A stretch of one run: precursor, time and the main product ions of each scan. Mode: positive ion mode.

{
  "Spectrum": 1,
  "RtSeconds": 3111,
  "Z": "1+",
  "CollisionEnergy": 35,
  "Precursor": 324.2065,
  "msms": {"268.1849": 100,"306.1446": 3}
}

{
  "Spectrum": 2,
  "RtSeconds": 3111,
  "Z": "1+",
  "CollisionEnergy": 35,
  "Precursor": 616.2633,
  "msms": {"436.3171": 15,"452.2872": 4,"454.3519": 100,"469.9642": 7,"598.3501": 7}
}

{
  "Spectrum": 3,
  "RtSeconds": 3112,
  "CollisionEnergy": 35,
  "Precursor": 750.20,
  "msms": {"359.1214": 32,"389.2318": 28,"508.4133": 37,"521.1485": 27,"630.2905": 25,"633.1302": 34,"672.1075": 50,"722.3898": 22,"730.8336": 86,"731.8439": 100}
}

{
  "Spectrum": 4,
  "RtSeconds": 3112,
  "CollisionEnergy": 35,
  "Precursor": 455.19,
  "msms": {"240.0060": 6,"374.2347": 4,"390.2653": 3,"392.3150": 7,"394.1091": 17,"395.2154": 5,"418.3009": 9,"419.3382": 3,"436.2247": 100,"437.2611": 33}
}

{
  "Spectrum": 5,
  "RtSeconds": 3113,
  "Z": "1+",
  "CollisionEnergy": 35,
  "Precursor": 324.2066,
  "msms": {"268.1502": 100}
}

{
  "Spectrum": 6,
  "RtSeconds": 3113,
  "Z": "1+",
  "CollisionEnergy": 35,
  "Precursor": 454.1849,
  "msms": {"240.2479": 5,"374.3569": 3,"392.2752": 8,"393.3213": 3,"394.2711": 13,"395.3146": 4,"418.2120": 9,"436.2539": 100,"437.2896": 34}
}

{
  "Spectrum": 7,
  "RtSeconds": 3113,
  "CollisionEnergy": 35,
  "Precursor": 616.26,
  "msms": {"436.4423": 16,"452.4422": 4,"454.3408": 100,"470.5092": 5,"598.1871": 7}
}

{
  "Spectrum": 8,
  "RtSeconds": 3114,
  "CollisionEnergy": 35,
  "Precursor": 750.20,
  "msms": {"220.0305": 20,"462.2748": 23,"587.6129": 34,"669.9739": 27,"689.6845": 34,"709.2839": 44,"713.8816": 21,"714.5184": 21,"732.7320": 29,"736.6018": 100}
}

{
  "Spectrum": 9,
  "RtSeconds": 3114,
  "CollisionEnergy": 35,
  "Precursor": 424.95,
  "msms": {"322.3875": 11,"334.9062": 20,"378.1533": 15,"379.2299": 18,"381.1684": 12,"388.0375": 10,"389.0798": 8,"406.2155": 73,"407.3303": 100,"415.3202": 10}
}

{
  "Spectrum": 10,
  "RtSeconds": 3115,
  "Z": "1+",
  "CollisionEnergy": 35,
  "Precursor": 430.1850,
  "msms": {"144.0258": 18,"171.8893": 8,"190.0404": 100,"412.2080": 7,"413.2149": 3}
}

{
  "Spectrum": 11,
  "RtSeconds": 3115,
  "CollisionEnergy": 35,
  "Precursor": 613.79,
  "msms": {"372.2841": 41,"420.3082": 46,"450.4712": 72,"451.3797": 45,"467.3317": 29,"468.3214": 45,"553.3892": 36,"595.3578": 100,"599.5598": 28,"604.4945": 27}
}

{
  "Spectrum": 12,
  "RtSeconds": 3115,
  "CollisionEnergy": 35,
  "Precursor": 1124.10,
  "msms": {"544.5935": 65,"829.6414": 27,"943.4984": 100,"961.8690": 19,"992.3811": 43,"1062.8162": 17,"1064.4790": 12,"1107.3774": 90,"1108.2931": 83}
}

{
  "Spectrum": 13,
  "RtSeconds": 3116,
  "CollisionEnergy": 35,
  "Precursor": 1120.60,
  "msms": {"553.9261": 99,"666.5137": 37,"777.7695": 28,"805.9257": 28,"878.1884": 11,"990.0288": 100,"1066.9415": 44,"1084.7706": 91,"1102.1038": 91,"1102.7783": 15}
}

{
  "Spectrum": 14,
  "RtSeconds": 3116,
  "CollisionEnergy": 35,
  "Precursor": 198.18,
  "msms": {"81.0052": 25,"82.9624": 38,"92.9381": 21,"95.0214": 13,"96.9740": 55,"106.9402": 27,"121.0287": 23,"136.0288": 19,"163.1379": 15,"180.0928": 100}
}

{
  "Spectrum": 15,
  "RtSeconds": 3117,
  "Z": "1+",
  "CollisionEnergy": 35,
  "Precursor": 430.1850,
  "msms": {"144.0240": 27,"171.9849": 17,"190.0264": 100,"223.0776": 4,"411.3427": 3,"412.3323": 6}
}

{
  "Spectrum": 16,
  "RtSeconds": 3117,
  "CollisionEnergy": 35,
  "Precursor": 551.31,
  "msms": {"276.8344": 5,"387.2229": 62,"388.3156": 7,"399.3571": 4,"405.1541": 65,"424.9750": 4,"515.2163": 11,"527.2294": 5,"533.2537": 77,"534.2867": 100}
}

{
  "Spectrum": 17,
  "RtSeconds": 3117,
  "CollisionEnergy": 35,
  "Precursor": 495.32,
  "msms": {"260.1104": 5,"279.0202": 8,"297.2683": 6,"315.1430": 12,"324.9109": 5,"333.2691": 100,"371.0674": 6,"421.3036": 5,"477.2126": 44,"478.0982": 5}
}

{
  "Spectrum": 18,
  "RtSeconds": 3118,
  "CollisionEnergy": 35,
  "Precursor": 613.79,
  "msms": {"367.3168": 22,"395.4030": 35,"420.2303": 22,"450.1390": 32,"452.3091": 40,"467.2178": 31,"468.4902": 43,"569.9769": 30,"595.2341": 100,"596.2193": 25}
}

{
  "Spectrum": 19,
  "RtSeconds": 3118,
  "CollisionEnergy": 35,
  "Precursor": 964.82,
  "msms": {"730.4624": 45,"758.1913": 31,"784.1899": 100,"832.1688": 59,"910.4202": 48,"919.9953": 66,"920.6380": 47,"928.4695": 33,"934.1036": 97,"946.1587": 52}
}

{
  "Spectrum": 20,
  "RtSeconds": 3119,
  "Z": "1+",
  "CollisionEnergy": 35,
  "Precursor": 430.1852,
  "msms": {"143.9637": 17,"171.9507": 14,"189.9867": 100,"412.0741": 6}
}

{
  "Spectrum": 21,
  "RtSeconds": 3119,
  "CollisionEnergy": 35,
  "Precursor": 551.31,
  "msms": {"240.9704": 5,"259.0579": 10,"387.2268": 29,"388.4062": 9,"405.1562": 92,"507.9545": 5,"517.4171": 7,"529.8189": 5,"533.2387": 67,"534.3638": 100}
}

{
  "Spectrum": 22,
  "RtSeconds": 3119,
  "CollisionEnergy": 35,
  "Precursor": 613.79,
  "msms": {"372.3361": 28,"411.3287": 19,"450.3881": 26,"468.2489": 68,"551.2514": 23,"553.3721": 21,"569.3586": 18,"577.1688": 21,"595.2492": 100,"596.1645": 39}
}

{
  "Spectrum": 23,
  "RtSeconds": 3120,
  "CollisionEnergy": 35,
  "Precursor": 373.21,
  "msms": {"300.2700": 10,"356.2285": 100}
}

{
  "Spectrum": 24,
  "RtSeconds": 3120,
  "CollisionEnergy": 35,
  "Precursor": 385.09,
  "msms": {"259.0764": 6,"265.2319": 5,"277.0164": 13,"294.9182": 61,"306.8654": 4,"325.0707": 24,"326.2094": 3,"349.1929": 19,"366.9700": 100,"367.8478": 4}
}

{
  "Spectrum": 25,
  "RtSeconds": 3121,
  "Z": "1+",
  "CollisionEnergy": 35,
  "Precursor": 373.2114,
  "msms": {"300.2999": 9,"355.1570": 4,"356.3010": 100}
}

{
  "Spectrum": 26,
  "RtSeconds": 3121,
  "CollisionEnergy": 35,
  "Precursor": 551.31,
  "msms": {"259.1363": 13,"276.1266": 4,"385.7833": 6,"387.1780": 33,"388.2023": 15,"405.2155": 90,"515.3773": 8,"516.2178": 5,"533.2547": 67,"534.2425": 100}
}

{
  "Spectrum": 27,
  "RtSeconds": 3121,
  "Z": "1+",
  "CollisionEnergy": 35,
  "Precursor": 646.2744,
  "msms": {"452.3019": 63,"466.3116": 14,"470.2683": 22,"484.3566": 100,"492.2406": 4,"510.2203": 4,"628.3132": 6}
}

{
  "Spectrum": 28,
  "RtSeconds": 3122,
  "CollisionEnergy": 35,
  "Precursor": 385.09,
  "msms": {"258.9629": 6,"265.0310": 6,"277.0651": 43,"295.0744": 74,"323.2037": 5,"324.9987": 51,"336.7068": 7,"348.0354": 4,"349.0702": 21,"366.9901": 100}
}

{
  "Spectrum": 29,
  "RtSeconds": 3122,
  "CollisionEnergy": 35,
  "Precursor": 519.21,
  "msms": {"243.0218": 8,"356.4166": 41,"394.3274": 7,"413.2180": 12,"458.4754": 10,"471.3785": 11,"477.1821": 13,"482.4252": 9,"500.5445": 37,"501.3729": 100}
}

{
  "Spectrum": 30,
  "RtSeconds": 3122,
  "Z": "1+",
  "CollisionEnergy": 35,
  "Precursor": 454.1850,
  "msms": {"374.1692": 3,"392.2889": 8,"394.4135": 4,"418.2497": 5,"436.2466": 100,"437.2447": 10}
}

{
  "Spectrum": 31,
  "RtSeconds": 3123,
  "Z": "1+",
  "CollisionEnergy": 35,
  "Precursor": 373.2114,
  "msms": {"300.2278": 13,"355.3468": 4,"356.2444": 100}
}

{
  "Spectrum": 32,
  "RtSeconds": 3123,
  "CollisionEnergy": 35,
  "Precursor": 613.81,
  "msms": {"433.3255": 64,"442.7610": 85,"467.4576": 80,"468.3024": 93,"521.3222": 56,"523.9349": 63,"569.6013": 57,"577.8832": 93,"595.2591": 100,"596.2936": 92}
}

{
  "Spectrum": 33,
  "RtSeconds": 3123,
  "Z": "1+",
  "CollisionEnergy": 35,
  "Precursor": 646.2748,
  "msms": {"322.3636": 4,"452.3638": 81,"466.3056": 14,"470.3662": 29,"474.4404": 5,"484.3653": 100,"543.5074": 3,"556.5046": 8,"573.5827": 3,"628.2659": 9}
}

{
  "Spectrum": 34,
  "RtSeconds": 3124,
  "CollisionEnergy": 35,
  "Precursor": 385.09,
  "msms": {"258.8625": 6,"265.0567": 7,"277.0647": 30,"294.8725": 65,"301.0311": 3,"306.8801": 7,"325.0682": 51,"349.1095": 35,"366.9911": 100}
}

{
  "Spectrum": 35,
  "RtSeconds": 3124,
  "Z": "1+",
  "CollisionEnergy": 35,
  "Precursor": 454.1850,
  "msms": {"374.3020": 3,"392.2959": 6,"418.1295": 6,"436.2801": 100,"437.2953": 5}
}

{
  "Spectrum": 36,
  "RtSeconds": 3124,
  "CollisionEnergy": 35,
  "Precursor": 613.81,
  "msms": {"394.7495": 24,"437.2873": 38,"448.2131": 35,"452.2952": 57,"467.4009": 37,"468.3384": 78,"523.7800": 27,"554.1920": 23,"595.2332": 100,"596.2542": 80}
}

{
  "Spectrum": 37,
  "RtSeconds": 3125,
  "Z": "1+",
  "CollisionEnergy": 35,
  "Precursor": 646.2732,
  "msms": {"394.2803": 4,"452.3485": 59,"466.4372": 14,"470.2777": 30,"484.3878": 100,"487.9628": 8,"500.1777": 5,"512.8060": 12,"597.3511": 5,"628.2941": 5}
}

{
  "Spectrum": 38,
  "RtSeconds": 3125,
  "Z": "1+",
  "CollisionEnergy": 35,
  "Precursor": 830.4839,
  "msms": {"407.0970": 14,"453.2383": 11,"471.3640": 100,"494.1727": 8,"573.4496": 8,"650.2602": 25,"661.0688": 21,"667.1998": 15,"734.1808": 29,"785.4001": 9}
}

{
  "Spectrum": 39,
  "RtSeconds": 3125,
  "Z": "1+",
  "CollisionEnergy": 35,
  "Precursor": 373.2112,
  "msms": {"301.2311": 10,"312.3301": 4,"356.3513": 20,"357.3238": 100}
}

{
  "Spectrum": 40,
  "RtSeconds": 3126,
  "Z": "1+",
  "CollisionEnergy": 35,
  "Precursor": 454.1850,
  "msms": {"392.1259": 8,"418.1934": 7,"436.2539": 100,"437.3448": 5}
}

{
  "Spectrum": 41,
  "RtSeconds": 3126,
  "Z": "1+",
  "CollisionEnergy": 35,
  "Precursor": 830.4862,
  "msms": {"407.2275": 26,"435.4429": 25,"453.2449": 100,"470.9407": 36,"489.1226": 11,"612.7993": 19,"614.7579": 11,"692.8586": 11,"795.4887": 50,"803.4293": 12}
}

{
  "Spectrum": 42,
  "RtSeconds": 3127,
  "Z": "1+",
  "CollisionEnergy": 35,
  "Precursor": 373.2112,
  "msms": {"300.2232": 4,"301.3149": 11,"356.2507": 38,"357.2329": 100}
}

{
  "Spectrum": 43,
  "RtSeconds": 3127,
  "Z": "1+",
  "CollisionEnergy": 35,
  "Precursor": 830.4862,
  "msms": {"328.7822": 20,"413.3115": 29,"453.2963": 42,"454.0441": 100,"458.2244": 9,"615.4796": 84,"631.0165": 47,"787.6938": 18,"797.0751": 9}
}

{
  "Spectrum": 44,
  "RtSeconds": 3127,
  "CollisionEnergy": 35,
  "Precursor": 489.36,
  "msms": {"407.2437": 5,"413.1534": 17,"415.3535": 4,"423.3756": 4,"425.3300": 9,"435.3682": 7,"441.1545": 9,"452.6654": 6,"453.3203": 100,"471.2631": 94}
}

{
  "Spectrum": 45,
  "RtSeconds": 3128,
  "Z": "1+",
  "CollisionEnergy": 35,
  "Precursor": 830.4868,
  "msms": {"389.4643": 32,"407.3469": 53,"435.3484": 63,"453.4207": 100,"470.7822": 20,"471.4596": 66,"488.7726": 28,"651.3820": 23,"795.2711": 29,"810.8495": 19}
}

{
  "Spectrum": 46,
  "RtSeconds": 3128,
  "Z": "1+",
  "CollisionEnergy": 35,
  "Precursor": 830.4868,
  "msms": {"426.3110": 62,"453.8628": 100,"454.5046": 52,"618.5637": 37,"634.0624": 14,"741.3749": 20,"769.4248": 41,"796.1825": 59}
}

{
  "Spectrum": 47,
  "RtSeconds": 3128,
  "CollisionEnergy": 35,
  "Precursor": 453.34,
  "msms": {"374.2253": 3,"392.2160": 8,"407.3189": 8,"418.2745": 5,"435.4951": 14,"436.3687": 100}
}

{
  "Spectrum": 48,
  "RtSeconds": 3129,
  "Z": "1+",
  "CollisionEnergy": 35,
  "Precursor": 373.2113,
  "msms": {"301.2675": 8,"356.2127": 22,"357.2445": 100}
}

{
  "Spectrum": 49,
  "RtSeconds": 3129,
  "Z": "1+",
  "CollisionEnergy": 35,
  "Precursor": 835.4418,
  "msms": {"347.2737": 100,"558.9783": 24,"817.3869": 69}
}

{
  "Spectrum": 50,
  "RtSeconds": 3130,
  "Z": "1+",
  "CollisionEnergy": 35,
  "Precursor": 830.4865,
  "msms": {"436.5236": 27,"440.9571": 18,"448.8800": 44,"453.2866": 100,"454.4464": 42,"472.3109": 19,"598.1158": 29,"642.6909": 19,"651.3887": 17,"813.3879": 14}
}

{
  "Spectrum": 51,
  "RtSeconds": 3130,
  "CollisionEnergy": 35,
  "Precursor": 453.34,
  "msms": {"300.1104": 3,"390.3642": 4,"392.3401": 7,"394.2910": 4,"407.4590": 12,"418.2432": 7,"436.3785": 100}
}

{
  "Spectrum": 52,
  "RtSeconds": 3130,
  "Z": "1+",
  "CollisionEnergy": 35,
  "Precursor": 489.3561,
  "msms": {"407.2892": 4,"413.2890": 15,"434.1382": 4,"441.3576": 10,"443.1817": 5,"453.2339": 100,"453.8911": 6,"471.2543": 79}
}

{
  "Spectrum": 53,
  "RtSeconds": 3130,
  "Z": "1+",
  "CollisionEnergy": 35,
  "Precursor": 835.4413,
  "msms": {"345.3345": 5,"347.1613": 100,"511.2782": 9,"660.9490": 3,"790.1418": 7,"791.1439": 11,"816.9253": 25}
}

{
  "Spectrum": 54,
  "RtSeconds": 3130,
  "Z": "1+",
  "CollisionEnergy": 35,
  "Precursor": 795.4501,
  "msms": {"537.4752": 55,"540.3022": 35,"551.5522": 38,"661.2149": 45,"669.3969": 49,"713.5596": 48,"751.3975": 53,"768.0908": 49,"777.3046": 79,"778.2186": 100}
}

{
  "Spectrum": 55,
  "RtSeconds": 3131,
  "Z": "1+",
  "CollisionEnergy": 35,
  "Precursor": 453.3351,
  "msms": {"299.2973": 4,"300.2335": 3,"374.3312": 3,"389.3112": 5,"392.2985": 9,"395.4526": 3,"407.3788": 35,"418.2086": 6,"423.4297": 3,"436.3733": 100}
}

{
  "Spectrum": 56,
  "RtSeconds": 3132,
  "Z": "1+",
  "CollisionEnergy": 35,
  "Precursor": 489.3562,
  "msms": {"363.1366": 5,"407.4448": 8,"426.7599": 7,"435.0702": 4,"441.1233": 4,"453.2995": 100,"459.5201": 6,"471.2869": 64,"472.3256": 4}
}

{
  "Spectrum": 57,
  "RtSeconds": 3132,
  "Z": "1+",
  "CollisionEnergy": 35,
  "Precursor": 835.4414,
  "msms": {"347.1220": 100,"348.6842": 8,"591.3818": 5,"655.4881": 3,"776.5096": 7,"813.2773": 4}
}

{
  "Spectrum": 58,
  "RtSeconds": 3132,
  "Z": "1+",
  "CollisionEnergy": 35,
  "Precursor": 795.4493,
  "msms": {"280.1745": 33,"406.9435": 24,"631.5362": 41,"633.4769": 83,"670.5983": 20,"691.8369": 22,"728.9492": 24,"765.5250": 25,"767.8403": 31,"777.6139": 100}
}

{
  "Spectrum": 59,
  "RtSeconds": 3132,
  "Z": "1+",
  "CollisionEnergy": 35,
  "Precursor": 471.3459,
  "msms": {"367.2484": 11,"389.3584": 5,"395.2985": 14,"397.2497": 5,"407.2646": 29,"413.2365": 49,"425.2813": 45,"435.3112": 21,"441.2541": 12,"453.2165": 100}
}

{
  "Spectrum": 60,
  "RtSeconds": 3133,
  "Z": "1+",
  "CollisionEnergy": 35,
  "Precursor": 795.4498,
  "msms": {"510.9749": 47,"545.6680": 53,"585.2966": 100,"595.4318": 41,"633.2387": 58,"717.4804": 52,"761.1967": 45,"770.6807": 71,"772.8723": 80,"777.3580": 48}
}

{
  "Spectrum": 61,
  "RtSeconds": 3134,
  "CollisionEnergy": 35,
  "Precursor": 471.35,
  "msms": {"367.2700": 7,"395.2085": 9,"407.3713": 15,"412.7614": 6,"413.3783": 38,"425.1740": 45,"435.3161": 10,"441.2026": 8,"453.2274": 100,"454.4706": 7}
}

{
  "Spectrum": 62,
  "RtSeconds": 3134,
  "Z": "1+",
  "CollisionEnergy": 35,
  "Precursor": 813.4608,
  "msms": {"312.9803": 18,"471.3434": 23,"607.1949": 23,"611.5888": 33,"639.8857": 50,"694.1170": 18,"714.0984": 100,"764.9000": 64,"777.1760": 27,"795.3690": 43}
}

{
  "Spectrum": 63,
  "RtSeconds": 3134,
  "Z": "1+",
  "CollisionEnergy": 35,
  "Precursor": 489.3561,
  "msms": {"390.4512": 6,"414.0681": 14,"414.6956": 4,"424.0779": 5,"426.0406": 4,"441.8543": 6,"454.2437": 100,"471.6960": 15,"472.3451": 91,"481.8271": 5}
}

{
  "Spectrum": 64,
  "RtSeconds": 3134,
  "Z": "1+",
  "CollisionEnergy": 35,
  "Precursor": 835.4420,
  "msms": {"347.2179": 100,"348.1574": 5}
}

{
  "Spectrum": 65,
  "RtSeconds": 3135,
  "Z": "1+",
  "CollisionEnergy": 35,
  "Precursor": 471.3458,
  "msms": {"205.1358": 4,"309.0398": 4,"389.4282": 4,"407.3437": 36,"413.3492": 65,"425.3272": 52,"435.2838": 11,"441.2773": 11,"453.3387": 100,"454.4061": 5}
}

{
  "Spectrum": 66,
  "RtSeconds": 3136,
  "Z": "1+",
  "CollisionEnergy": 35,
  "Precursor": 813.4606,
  "msms": {"389.2916": 33,"447.4995": 45,"627.3570": 40,"735.5051": 43,"740.9097": 41,"784.1728": 24,"793.3012": 26,"795.4742": 95,"799.7094": 100,"800.8029": 26}
}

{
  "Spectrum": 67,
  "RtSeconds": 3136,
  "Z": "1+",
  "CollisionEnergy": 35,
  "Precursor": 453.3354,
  "msms": {"300.1490": 8,"390.1909": 4,"392.2663": 8,"407.3705": 4,"408.3601": 11,"418.2544": 7,"436.2732": 100,"437.2440": 17}
}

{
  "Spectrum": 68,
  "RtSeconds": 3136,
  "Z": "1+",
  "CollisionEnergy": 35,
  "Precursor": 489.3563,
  "msms": {"408.7186": 8,"409.3613": 9,"413.2030": 7,"414.3424": 15,"426.1211": 12,"453.8318": 63,"454.5102": 100,"471.7578": 32,"472.3847": 94,"473.2052": 8}
}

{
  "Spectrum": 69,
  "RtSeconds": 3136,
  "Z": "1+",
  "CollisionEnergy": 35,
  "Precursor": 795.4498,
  "msms": {"317.2993": 85,"540.2701": 62,"575.4085": 95,"598.3218": 98,"651.5540": 100,"674.8723": 76,"692.5095": 48,"705.9824": 58,"765.3702": 68,"778.5544": 77}
}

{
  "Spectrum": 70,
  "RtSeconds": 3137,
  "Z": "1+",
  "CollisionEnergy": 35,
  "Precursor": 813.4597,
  "msms": {"495.7479": 42,"581.3807": 47,"599.6797": 35,"722.4322": 52,"723.8719": 100,"758.0574": 70,"769.6451": 54,"777.2038": 42,"781.2180": 70,"799.5303": 59}
}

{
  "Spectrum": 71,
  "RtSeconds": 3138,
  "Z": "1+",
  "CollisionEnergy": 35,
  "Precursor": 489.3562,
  "msms": {"386.3651": 4,"408.2445": 9,"409.1972": 3,"413.6877": 13,"414.4762": 6,"442.1384": 6,"454.2829": 86,"472.2461": 100,"473.3339": 12,"481.8882": 9}
}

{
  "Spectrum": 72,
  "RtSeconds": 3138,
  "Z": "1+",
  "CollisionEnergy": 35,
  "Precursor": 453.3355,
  "msms": {"202.0630": 3,"300.1207": 11,"374.3239": 4,"392.3796": 10,"407.3153": 13,"408.4236": 15,"410.3213": 5,"418.0869": 9,"436.2852": 100,"437.3319": 13}
}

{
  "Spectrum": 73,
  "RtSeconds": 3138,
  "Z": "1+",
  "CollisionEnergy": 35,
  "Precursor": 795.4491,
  "msms": {"419.2891": 20,"551.5440": 27,"579.5502": 32,"634.2886": 100,"712.4728": 32,"713.6102": 38,"735.2954": 23,"750.4844": 63,"753.8962": 28,"778.1242": 60}
}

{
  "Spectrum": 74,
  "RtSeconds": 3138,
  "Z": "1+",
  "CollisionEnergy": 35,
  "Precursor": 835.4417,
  "msms": {"347.0986": 100,"348.1031": 11,"511.6716": 10,"733.3988": 9,"781.3543": 9,"819.4236": 5}
}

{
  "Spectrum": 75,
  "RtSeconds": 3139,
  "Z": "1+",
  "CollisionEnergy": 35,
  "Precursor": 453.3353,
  "msms": {"300.1185": 13,"374.1182": 4,"389.4119": 5,"392.2783": 8,"407.4384": 5,"408.3287": 12,"418.2733": 9,"436.2684": 100,"437.3759": 16}
}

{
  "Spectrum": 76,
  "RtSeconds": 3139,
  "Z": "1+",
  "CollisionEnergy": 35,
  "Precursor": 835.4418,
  "msms": {"347.0574": 100,"348.2696": 8}
}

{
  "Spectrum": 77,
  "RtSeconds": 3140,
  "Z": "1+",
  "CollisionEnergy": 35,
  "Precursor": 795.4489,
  "msms": {"504.3211": 85,"615.6250": 51,"630.4990": 25,"634.2684": 50,"708.1712": 31,"719.3761": 25,"733.6611": 100,"742.4477": 61,"777.3148": 82,"778.2333": 67}
}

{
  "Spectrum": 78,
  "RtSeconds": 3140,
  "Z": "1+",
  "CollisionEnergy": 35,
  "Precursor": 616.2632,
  "msms": {"328.1497": 7,"383.2547": 7,"436.4073": 22,"452.4147": 61,"454.3652": 100,"470.2548": 21,"480.4185": 4,"572.3917": 5,"580.0576": 4,"598.3348": 6}
}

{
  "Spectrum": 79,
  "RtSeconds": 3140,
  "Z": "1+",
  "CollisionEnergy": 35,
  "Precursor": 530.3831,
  "msms": {"330.1106": 32,"342.2154": 22,"369.3836": 35,"399.7021": 29,"440.0377": 29,"494.1635": 20,"498.8672": 18,"500.1729": 100,"512.3809": 49,"521.3677": 26}
}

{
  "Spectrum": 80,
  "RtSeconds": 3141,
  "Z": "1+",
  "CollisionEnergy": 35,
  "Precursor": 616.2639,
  "msms": {"436.4037": 9,"452.2986": 54,"453.3568": 3,"454.3678": 100,"470.2608": 30,"590.0239": 4,"598.3001": 6}
}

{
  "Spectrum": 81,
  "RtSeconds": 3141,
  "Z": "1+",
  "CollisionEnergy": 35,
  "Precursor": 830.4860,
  "msms": {"321.1232": 38,"409.4276": 35,"415.7209": 52,"453.3867": 91,"455.4224": 35,"471.1061": 58,"490.0695": 34,"516.9843": 100,"814.2762": 36,"814.9736": 53}
}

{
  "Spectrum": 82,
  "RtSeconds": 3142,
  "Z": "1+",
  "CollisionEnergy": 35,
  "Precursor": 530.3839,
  "msms": {"148.8479": 25,"333.1475": 28,"368.1494": 23,"398.3151": 22,"409.7867": 32,"441.5147": 68,"508.1603": 26,"512.1703": 100,"513.5600": 45,"524.5119": 39}
}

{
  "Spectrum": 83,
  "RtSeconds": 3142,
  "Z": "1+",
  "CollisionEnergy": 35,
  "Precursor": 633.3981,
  "msms": {"318.3183": 13,"429.4572": 33,"435.4496": 24,"453.2945": 17,"461.7441": 16,"471.4901": 61,"512.7240": 19,"594.8415": 20,"597.5997": 30,"615.3571": 100}
}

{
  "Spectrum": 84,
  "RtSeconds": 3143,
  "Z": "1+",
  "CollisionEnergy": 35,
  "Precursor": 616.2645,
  "msms": {"383.3192": 4,"435.5072": 3,"436.4220": 18,"452.2233": 68,"453.4247": 12,"454.3769": 100,"470.2137": 26,"598.2872": 15}
}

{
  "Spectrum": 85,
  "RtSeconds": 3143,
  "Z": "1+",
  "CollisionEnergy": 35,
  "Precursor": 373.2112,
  "msms": {"300.3165": 11,"337.1575": 4,"355.1674": 7,"356.3477": 100}
}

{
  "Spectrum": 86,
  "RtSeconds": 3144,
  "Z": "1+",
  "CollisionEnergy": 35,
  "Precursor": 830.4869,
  "msms": {"408.4969": 51,"453.1812": 96,"455.4268": 32,"634.6162": 54,"652.4625": 26,"714.8031": 32,"737.6533": 52,"796.7789": 41,"814.2294": 100,"815.2763": 36}
}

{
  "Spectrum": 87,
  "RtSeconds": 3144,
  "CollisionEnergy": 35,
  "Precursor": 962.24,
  "msms": {"603.2115": 42,"660.3936": 23,"808.9813": 15,"863.8730": 18,"903.4373": 100,"943.5350": 18,"944.6690": 99}
}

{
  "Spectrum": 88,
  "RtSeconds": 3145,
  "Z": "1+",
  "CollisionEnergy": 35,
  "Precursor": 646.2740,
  "msms": {"452.5278": 6,"466.4388": 15,"470.5031": 3,"484.3358": 100}
}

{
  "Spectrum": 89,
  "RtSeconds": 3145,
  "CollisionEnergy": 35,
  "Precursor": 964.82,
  "msms": {"529.2611": 27,"539.5849": 54,"547.4528": 53,"622.2166": 30,"650.3030": 96,"698.1996": 66,"876.8854": 81,"905.7629": 29,"928.3600": 83,"946.5056": 100}
}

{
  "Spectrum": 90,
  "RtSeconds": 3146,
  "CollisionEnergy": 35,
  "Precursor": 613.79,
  "msms": {"463.2822": 29,"479.2228": 41,"499.3423": 31,"500.2817": 27,"542.5746": 30,"553.1710": 34,"577.5117": 56,"585.2204": 44,"595.3006": 100,"595.9089": 30}
}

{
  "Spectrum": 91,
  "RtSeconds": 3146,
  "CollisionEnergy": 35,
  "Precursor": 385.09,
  "msms": {"265.3173": 14,"276.7790": 16,"295.1008": 100,"301.2088": 18,"306.9831": 23,"323.2123": 14,"325.1131": 90,"338.8246": 14,"348.8843": 51,"367.2494": 94}
}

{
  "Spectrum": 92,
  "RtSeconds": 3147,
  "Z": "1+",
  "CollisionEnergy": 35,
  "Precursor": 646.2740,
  "msms": {"466.3965": 22,"484.3547": 100}
}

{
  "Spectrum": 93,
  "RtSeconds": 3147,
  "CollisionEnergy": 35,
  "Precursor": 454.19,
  "msms": {"300.1689": 17,"373.9814": 5,"392.1734": 7,"400.4041": 5,"407.4986": 11,"408.3410": 6,"418.2414": 7,"435.3925": 18,"436.2819": 100,"437.1653": 6}
}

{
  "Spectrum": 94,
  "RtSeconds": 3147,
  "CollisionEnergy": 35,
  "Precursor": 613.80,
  "msms": {"397.3933": 43,"417.4356": 38,"450.5214": 58,"451.5134": 36,"454.3678": 29,"485.5270": 32,"569.3265": 51,"577.2160": 35,"595.3589": 72,"596.2849": 100}
}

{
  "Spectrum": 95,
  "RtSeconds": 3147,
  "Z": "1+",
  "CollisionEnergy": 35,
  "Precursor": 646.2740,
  "msms": {"291.2649": 8,"334.1779": 7,"383.2217": 9,"399.3257": 8,"412.9492": 9,"467.2404": 19,"484.2792": 54,"485.4130": 100,"587.2769": 9,"625.2175": 11}
}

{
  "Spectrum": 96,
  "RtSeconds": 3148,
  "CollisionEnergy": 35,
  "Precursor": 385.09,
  "msms": {"259.1386": 12,"276.8777": 29,"294.9187": 79,"297.2706": 10,"306.9315": 10,"325.1215": 38,"336.9451": 10,"349.0836": 30,"366.4199": 25,"367.1563": 100}
}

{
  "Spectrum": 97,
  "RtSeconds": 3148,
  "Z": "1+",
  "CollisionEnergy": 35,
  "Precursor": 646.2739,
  "msms": {"466.3911": 16,"484.3986": 100}
}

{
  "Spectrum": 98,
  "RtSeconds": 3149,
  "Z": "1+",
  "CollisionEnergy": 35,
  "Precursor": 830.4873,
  "msms": {"435.2878": 42,"453.3347": 100,"471.0621": 29,"489.2634": 33,"615.1938": 20,"634.6227": 13,"650.4787": 39,"739.6750": 19,"795.2674": 15,"812.6987": 21}
}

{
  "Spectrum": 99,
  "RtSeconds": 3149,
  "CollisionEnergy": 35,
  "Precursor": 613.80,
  "msms": {"202.1552": 36,"338.4158": 39,"377.4243": 50,"385.2818": 60,"434.3828": 41,"450.3804": 51,"578.1590": 71,"582.1442": 47,"595.3894": 77,"596.4563": 100}
}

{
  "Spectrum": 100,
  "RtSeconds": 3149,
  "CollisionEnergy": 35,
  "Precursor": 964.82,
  "msms": {"638.2943": 42,"671.5866": 35,"766.3083": 50,"823.3315": 46,"831.4568": 32,"881.1351": 70,"911.0807": 49,"934.0973": 100,"946.8732": 31,"948.7962": 67}
}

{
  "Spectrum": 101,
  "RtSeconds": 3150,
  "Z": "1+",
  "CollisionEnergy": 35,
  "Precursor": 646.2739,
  "msms": {"221.1825": 6,"467.4255": 27,"484.3398": 48,"485.4098": 100,"629.3402": 8}
}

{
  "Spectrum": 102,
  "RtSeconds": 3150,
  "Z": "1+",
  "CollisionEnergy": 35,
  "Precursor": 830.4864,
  "msms": {"368.1426": 22,"413.3169": 38,"453.3597": 100,"471.0518": 36,"489.1975": 22,"684.4077": 13,"686.4345": 13,"740.7379": 26,"768.4847": 24,"820.8089": 41}
}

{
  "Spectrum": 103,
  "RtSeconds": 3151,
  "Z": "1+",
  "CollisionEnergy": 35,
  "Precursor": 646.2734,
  "msms": {"373.1308": 6,"405.2886": 5,"464.8587": 3,"466.3113": 4,"467.2997": 34,"471.2677": 10,"484.4707": 23,"485.3472": 100,"619.4868": 11,"629.6309": 3}
}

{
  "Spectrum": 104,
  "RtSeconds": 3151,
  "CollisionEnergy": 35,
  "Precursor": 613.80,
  "msms": {"381.1356": 26,"452.3903": 21,"484.3698": 32,"485.2902": 28,"494.2902": 21,"498.4395": 23,"570.4608": 34,"577.3801": 25,"595.0750": 100,"596.4626": 52}
}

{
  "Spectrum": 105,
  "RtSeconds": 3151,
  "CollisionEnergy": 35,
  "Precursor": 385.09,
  "msms": {"277.0748": 45,"287.2797": 3,"294.9881": 64,"306.9217": 6,"324.9181": 69,"335.1975": 4,"341.3223": 4,"349.1035": 21,"367.2538": 100}
}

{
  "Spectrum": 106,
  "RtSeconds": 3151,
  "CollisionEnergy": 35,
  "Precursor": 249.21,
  "msms": {"115.0267": 20,"116.9191": 8,"173.0775": 100,"174.9334": 12,"187.1607": 6,"189.1503": 16,"202.9975": 7,"207.2359": 6,"226.9854": 6,"231.1289": 56}
}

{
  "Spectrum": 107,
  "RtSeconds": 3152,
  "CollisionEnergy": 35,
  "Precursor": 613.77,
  "msms": {"232.0436": 20,"452.3393": 18,"478.2358": 21,"497.4611": 23,"499.7310": 20,"515.0560": 17,"551.2591": 27,"595.3764": 100,"596.2743": 42,"605.5093": 25}
}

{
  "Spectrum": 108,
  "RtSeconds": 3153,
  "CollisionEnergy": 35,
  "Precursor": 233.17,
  "msms": {"143.1180": 5,"144.9309": 3,"167.0528": 4,"187.0859": 12,"197.1621": 51,"209.1523": 4,"215.1082": 100}
}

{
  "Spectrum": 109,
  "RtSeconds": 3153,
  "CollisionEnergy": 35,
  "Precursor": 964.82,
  "msms": {"260.8466": 18,"402.7885": 20,"595.0879": 27,"755.8195": 100,"784.0662": 31,"801.7779": 34,"864.1488": 23,"920.2894": 35,"945.9515": 20,"946.6284": 33}
}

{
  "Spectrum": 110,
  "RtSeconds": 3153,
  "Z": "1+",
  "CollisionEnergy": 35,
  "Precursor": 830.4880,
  "msms": {"435.1512": 29,"453.5531": 15,"471.1652": 53,"764.8953": 80,"768.6656": 34,"811.8058": 100}
}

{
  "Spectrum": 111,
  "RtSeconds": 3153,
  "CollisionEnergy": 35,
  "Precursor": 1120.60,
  "msms": {"567.3026": 23,"758.2250": 22,"807.9124": 100,"821.2208": 71,"853.4235": 25,"878.0038": 36,"891.0297": 24,"989.8542": 27,"1018.1106": 22}
}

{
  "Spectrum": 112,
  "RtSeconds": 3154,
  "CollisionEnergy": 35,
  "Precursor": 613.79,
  "msms": {"411.2698": 26,"416.7928": 39,"451.2268": 39,"468.2399": 28,"493.4447": 45,"553.2094": 34,"554.1226": 20,"569.8969": 25,"595.0986": 85,"596.2118": 100}
}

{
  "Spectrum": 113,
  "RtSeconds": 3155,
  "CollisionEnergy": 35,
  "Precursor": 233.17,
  "msms": {"166.8018": 8,"171.2217": 3,"172.8555": 6,"187.2191": 4,"196.9988": 50,"202.9918": 5,"205.2474": 6,"214.9821": 100,"216.2755": 4,"223.9855": 5}
}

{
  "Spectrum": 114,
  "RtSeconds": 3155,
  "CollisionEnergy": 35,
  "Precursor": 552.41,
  "msms": {"377.9840": 35,"434.4490": 25,"438.8266": 45,"517.5556": 16,"520.2198": 14,"520.8929": 37,"530.1661": 43,"534.3560": 100,"537.4488": 21}
}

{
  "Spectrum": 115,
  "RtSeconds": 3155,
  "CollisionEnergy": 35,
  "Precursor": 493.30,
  "msms": {"258.1494": 21,"313.0712": 18,"322.1516": 18,"330.2542": 15,"331.2243": 100,"376.7397": 35,"401.0583": 14,"403.1311": 20,"456.8326": 21,"476.0620": 16}
}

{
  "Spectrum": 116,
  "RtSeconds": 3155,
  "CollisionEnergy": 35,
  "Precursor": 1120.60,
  "msms": {"667.2706": 39,"717.8975": 50,"989.8950": 100,"1033.1216": 87,"1074.3105": 9,"1084.7412": 56,"1102.7036": 13}
}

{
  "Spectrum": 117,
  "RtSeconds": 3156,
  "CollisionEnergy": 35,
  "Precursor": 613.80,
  "msms": {"417.3191": 43,"446.2884": 33,"448.0565": 34,"451.9930": 71,"468.3701": 56,"469.4568": 43,"523.5201": 29,"567.1898": 55,"591.5825": 62,"595.3497": 100}
}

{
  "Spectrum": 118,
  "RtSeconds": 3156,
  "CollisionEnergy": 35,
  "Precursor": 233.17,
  "msms": {"109.0320": 7,"135.0727": 6,"158.9458": 7,"168.1900": 5,"185.1704": 10,"187.1554": 4,"197.0664": 58,"205.1078": 18,"215.0508": 100,"224.0694": 24}
}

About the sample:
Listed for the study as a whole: food metagenome, blank sample
Mass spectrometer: LTQ-FT (Thermo Fisher Scientific)
This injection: organism: food metagenome; food: Honey
Data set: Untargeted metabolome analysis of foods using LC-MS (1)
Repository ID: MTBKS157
